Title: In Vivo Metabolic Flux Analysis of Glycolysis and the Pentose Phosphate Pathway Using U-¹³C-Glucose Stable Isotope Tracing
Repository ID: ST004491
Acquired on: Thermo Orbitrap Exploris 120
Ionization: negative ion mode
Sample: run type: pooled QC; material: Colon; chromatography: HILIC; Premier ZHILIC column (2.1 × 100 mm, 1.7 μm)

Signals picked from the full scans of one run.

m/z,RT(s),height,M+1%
209.969,163,1.3e5,-
163.840,163,1.3e5,-
170.833,164,3.9e5,-
99.009,164,2.6e5,-
172.830,164,2.2e5,-
165.837,164,1.3e5,-
429.136,164,1.1e6,14
402.117,164,6.0e5,15
168.836,164,2.6e5,-
73.030,165,1.1e6,3
120.032,165,9.7e5,-
309.113,165,2.4e5,-
282.029,165,1.9e5,-
160.038,165,1.7e5,-
161.022,165,1.6e5,-
215.033,166,1.6e5,-
85.005,166,5.1e5,-
116.035,166,1.9e5,-
141.017,167,7.5e5,-
283.029,167,1.7e5,-
487.237,168,1.9e5,-
160.061,168,2.8e5,-
128.072,170,1.4e5,-
120.032,170,1.1e6,-
243.018,170,6.1e5,6
258.083,170,5.1e5,18
224.962,170,3.0e5,-
274.061,170,2.9e5,11
199.038,170,2.1e5,-
160.038,170,1.7e5,-
350.089,170,1.6e5,-
80.002,170,1.4e5,-
340.087,170,1.3e5,28
268.855,170,1.3e5,-
300.039,171,7.3e5,9
198.075,171,3.9e5,10
253.059,171,2.6e5,-
226.049,171,1.7e5,-
255.133,171,1.5e5,-
293.031,171,1.4e5,-
134.895,171,8.4e5,-
136.892,171,2.6e5,-
119.017,171,1.4e5,-
201.049,171,1.3e5,-
145.027,172,2.2e5,-
161.022,172,1.8e5,-
146.035,172,1.2e5,-
141.017,173,9.1e5,-
347.025,173,1.9e5,11
116.972,173,1.8e5,-
175.025,173,1.6e5,20
103.040,174,3.4e5,-
112.052,174,2.3e5,-
256.059,175,5.8e5,9
103.040,175,3.8e5,-
119.035,175,2.9e5,-
283.078,175,2.0e5,-
405.048,175,1.4e5,-
328.045,176,8.8e5,12
162.056,176,8.3e5,9
112.052,176,2.1e5,-
514.673,176,2.0e5,-
501.665,176,1.9e5,49
116.929,176,1.3e6,-
146.966,176,1.1e6,-
154.947,176,6.1e5,-
172.958,176,4.9e5,-
232.925,176,3.4e5,-
119.947,176,3.3e5,-
196.994,176,1.9e5,-
160.041,176,1.6e5,-
211.028,176,1.5e5,-
161.914,176,1.5e5,-
117.929,176,1.5e5,-
121.944,176,1.3e5,-
253.050,176,1.3e5,-
296.008,177,7.3e5,10
120.032,177,1.1e6,-
93.021,177,5.6e5,-
174.017,177,5.1e5,7
145.027,177,2.0e5,-
161.022,177,1.6e5,-
314.019,177,1.6e5,-
160.037,177,1.5e5,-
135.042,177,1.4e5,-
141.017,178,1.2e6,-
85.005,178,4.7e5,-
288.966,178,2.9e5,-
170.833,178,1.5e5,-
350.109,179,7.9e5,18
87.009,179,2.6e5,-
120.032,179,3.5e5,-
256.068,180,3.5e5,19
272.045,180,2.7e5,9
242.927,180,1.8e5,-
196.059,181,4.4e5,9
346.058,181,2.2e5,-
322.013,181,1.9e5,-
254.015,181,1.7e5,10
217.083,181,1.7e5,-
112.052,182,2.1e5,-
115.004,182,1.4e5,-
165.034,183,3.5e5,-
119.947,183,2.4e5,-
74.025,183,2.2e5,-
265.044,185,5.7e5,12
262.070,185,5.4e5,11
202.048,185,5.3e5,9
238.025,185,3.6e5,12
218.022,185,3.6e5,10
383.122,185,3.5e5,18
163.040,185,3.5e5,11
74.025,185,3.5e5,-
116.035,185,2.8e5,-
421.078,185,2.5e5,24
399.096,185,2.3e5,20
128.035,185,2.0e5,-
302.073,185,1.9e5,-
429.136,185,1.9e5,-
300.026,185,1.9e5,11
405.104,185,1.6e5,22
146.046,185,1.5e5,-
284.052,185,3.2e5,12
217.003,188,1.3e6,-
116.972,188,2.5e5,-
85.029,188,1.8e5,-
103.040,189,2.8e5,-
143.991,189,2.6e5,-
141.017,189,1.4e6,5
360.071,189,8.4e5,13
134.047,189,1.8e5,11
290.945,190,1.9e5,-
181.071,191,5.6e5,-
119.947,191,6.3e5,-
121.944,191,2.1e5,-
190.859,192,5.6e5,-
192.856,192,3.2e5,-
144.866,192,6.4e5,-
146.863,192,4.9e5,-
177.903,192,4.4e5,-
226.012,192,2.0e5,-
147.861,192,1.7e5,-
171.889,192,1.4e5,-
136.898,192,1.4e5,-
170.833,193,1.4e6,-
195.811,193,1.4e6,-
217.048,193,1.3e6,-
189.861,193,1.0e6,-
199.805,193,8.9e5,-
191.858,193,8.6e5,-
172.830,193,7.5e5,7
143.868,193,6.1e5,-
268.801,193,4.7e5,-
219.045,193,4.1e5,-
145.866,193,3.5e5,-
193.854,193,3.3e5,-
135.042,193,3.2e5,-
258.110,193,3.0e5,-
208.845,193,2.9e5,-
201.802,193,2.2e5,-
258.837,193,1.8e5,-
172.842,193,1.7e5,-
157.863,193,1.5e5,-
256.836,193,1.4e5,-
224.819,193,1.4e5,-
269.139,193,1.3e5,-
176.826,193,1.3e5,-
129.019,193,1.2e6,-
153.869,193,1.2e6,11
272.883,193,4.2e5,-
160.038,193,3.6e5,-
270.798,193,3.4e5,-
210.842,193,3.2e5,-
145.027,193,3.2e5,-
266.804,193,3.0e5,-
96.020,193,2.9e5,-
286.772,193,2.8e5,-
284.775,193,2.8e5,-
84.991,193,2.6e5,-
150.887,193,2.4e5,-
209.067,193,2.3e5,-
144.032,193,2.0e5,-
282.778,193,2.0e5,-
262.784,193,1.8e5,-
228.000,193,1.8e5,-
300.749,193,1.8e5,-
354.875,193,1.7e5,-
226.816,193,1.7e5,-
119.024,193,1.7e5,-
272.795,193,1.6e5,-
92.013,193,1.4e5,-
116.929,193,1.3e6,-
180.860,193,9.6e5,-
200.806,193,8.2e5,-
350.109,193,7.7e5,-
198.809,193,6.4e5,-
159.905,193,5.2e5,-
219.845,193,4.5e5,-
300.039,193,4.5e5,-
255.822,193,4.4e5,-
257.819,193,4.3e5,-
195.906,193,4.1e5,-
202.803,193,4.1e5,-
179.861,193,3.6e5,-
221.842,193,3.1e5,-
152.884,193,2.9e5,-
289.070,193,2.9e5,-
245.043,193,2.7e5,-
254.034,193,2.4e5,-
131.999,193,2.3e5,-
160.936,193,2.2e5,-
138.890,193,2.1e5,-
234.803,193,1.9e5,-
159.845,193,1.9e5,-
176.895,193,1.9e5,-
212.839,193,1.8e5,-
232.800,193,1.8e5,-
236.799,193,1.6e5,-
196.903,193,1.6e5,-
504.263,193,1.6e5,-
192.911,193,1.6e5,-
83.014,193,1.5e5,-
228.804,193,1.3e5,-
160.842,194,1.1e6,-
201.071,194,6.8e5,-
177.860,194,6.7e5,-
178.859,194,5.6e5,-
199.072,194,5.0e5,-
176.859,194,4.8e5,-
108.902,194,4.4e5,-
455.085,194,4.0e5,-
270.065,194,3.7e5,-
283.030,194,3.5e5,-
179.056,194,3.2e5,-
110.899,194,2.8e5,-
319.007,194,2.6e5,-
294.993,194,1.5e5,-
197.032,194,1.5e5,-
184.859,194,1.5e5,-
144.870,194,7.6e5,-
80.965,194,4.9e5,-
285.045,194,2.8e5,-
345.178,194,2.8e5,-
203.074,194,2.1e5,-
150.042,194,1.5e5,-
158.939,195,8.4e5,-
359.125,195,7.3e5,31
404.132,195,3.5e5,-
491.153,195,1.5e5,-
180.856,195,1.3e5,-
338.989,195,5.1e5,-
394.990,196,4.6e5,-
197.973,196,1.6e5,-
70.946,196,2.6e5,-
836.009,196,2.2e5,72
836.674,196,2.2e5,-
694.667,196,1.9e5,-
110.976,196,1.5e5,-
277.931,197,3.8e5,-
160.038,197,3.1e5,-
96.020,197,2.9e5,-
144.031,197,2.4e5,-
80.002,197,2.4e5,-
216.965,197,2.3e5,-
396.987,197,2.0e5,-
72.943,197,2.0e5,-
193.979,197,1.9e5,-
114.949,197,1.5e5,-
197.958,197,4.0e5,-
145.027,197,3.7e5,-
84.991,197,3.1e5,-
838.005,197,2.8e5,70
135.042,197,2.6e5,-
838.670,197,2.6e5,77
146.035,197,2.1e5,-
121.016,197,2.0e5,-
144.970,197,1.4e5,-
82.961,197,1.3e5,-
199.954,198,2.0e5,-
132.868,198,1.6e5,-
198.954,198,1.3e6,-
128.035,198,1.1e6,-
99.926,198,3.6e5,-
361.091,198,3.4e5,16
695.333,198,2.1e5,-
694.002,198,1.8e5,-
695.998,198,1.5e5,-
172.958,198,2.8e5,-
225.055,198,1.6e5,-
142.973,199,3.5e5,-
195.976,199,2.7e5,-
837.340,199,2.4e5,-
87.973,199,2.3e5,-
116.035,199,6.6e5,-
275.935,199,5.1e5,-
89.970,199,1.6e5,-
104.035,199,1.3e5,-
74.025,200,5.0e5,-
154.947,200,4.6e5,-
140.976,200,3.6e5,-
182.856,200,3.4e5,-
311.912,200,2.3e5,-
839.336,200,1.8e5,-
84.045,200,1.4e5,-
302.055,200,1.0e6,-
332.916,200,1.6e5,-
128.035,201,1.0e6,-
146.867,201,9.7e5,-
132.886,201,9.1e5,-
257.925,201,6.2e5,-
330.919,201,3.9e5,-
259.921,201,3.6e5,-
147.030,201,2.9e5,-
260.918,201,2.3e5,-
380.905,201,2.2e5,-
178.072,201,2.1e5,-
278.928,201,2.0e5,-
396.123,201,1.7e5,-
196.994,201,1.7e5,-
312.908,201,8.8e5,29
96.970,201,6.0e5,-
78.959,201,5.8e5,-
276.978,201,2.8e5,-
131.890,201,2.7e5,-
297.045,201,2.6e5,-
292.891,201,2.0e5,-
222.991,201,2.0e5,-
377.086,201,1.9e5,-
75.009,201,1.9e5,-
218.103,201,1.9e5,-
98.025,201,1.8e5,-
411.127,201,1.8e5,-
256.961,201,1.6e5,-
462.067,201,1.3e5,-
159.939,201,1.3e5,-
142.999,202,1.1e6,-
208.935,202,1.0e6,-
132.900,202,9.6e5,-
82.954,202,8.7e5,-
306.076,202,8.4e5,-
200.806,202,7.7e5,-
170.829,202,7.4e5,-
96.922,202,7.1e5,-
166.984,202,6.9e5,-
198.809,202,6.1e5,-
174.861,202,5.7e5,-
196.028,202,4.9e5,-
133.014,202,4.8e5,-
343.051,202,4.7e5,-
300.968,202,4.3e5,-
87.009,202,4.1e5,-
210.932,202,3.8e5,-
148.864,202,3.8e5,-
202.803,202,3.5e5,-
233.924,202,3.2e5,-
241.001,202,3.0e5,-
465.103,202,2.8e5,-
203.082,202,2.7e5,-
176.895,202,2.3e5,-
145.014,202,2.3e5,-
230.801,202,2.2e5,-
192.911,202,2.1e5,-
113.024,202,2.0e5,-
342.054,202,2.0e5,-
166.018,202,1.8e5,-
112.923,202,1.7e5,-
335.080,202,1.6e5,-
289.070,202,1.5e5,-
361.007,202,1.5e5,-
170.911,202,1.5e5,-
206.067,202,1.5e5,-
237.091,202,1.3e5,-
160.062,202,1.3e5,-
201.088,202,1.3e5,-
149.046,202,1.3e6,6
93.021,202,1.2e6,-
99.009,202,1.2e6,-
169.831,202,1.1e6,-
111.009,202,7.0e5,-
244.094,202,5.9e5,-
71.014,202,5.7e5,-
195.906,202,5.6e5,-
101.024,202,5.1e5,-
173.057,202,5.0e5,-
272.883,202,4.9e5,-
85.029,202,4.5e5,-
156.912,202,4.4e5,-
231.099,202,4.3e5,-
208.986,202,4.3e5,-
162.846,202,4.1e5,-
145.027,202,4.0e5,-
84.951,202,3.7e5,-
284.775,202,3.5e5,-
119.035,202,3.5e5,-
112.988,202,3.5e5,-
102.056,202,3.4e5,-
270.798,202,3.4e5,-
115.004,202,3.1e5,-
160.038,202,3.1e5,-
255.822,202,2.9e5,-
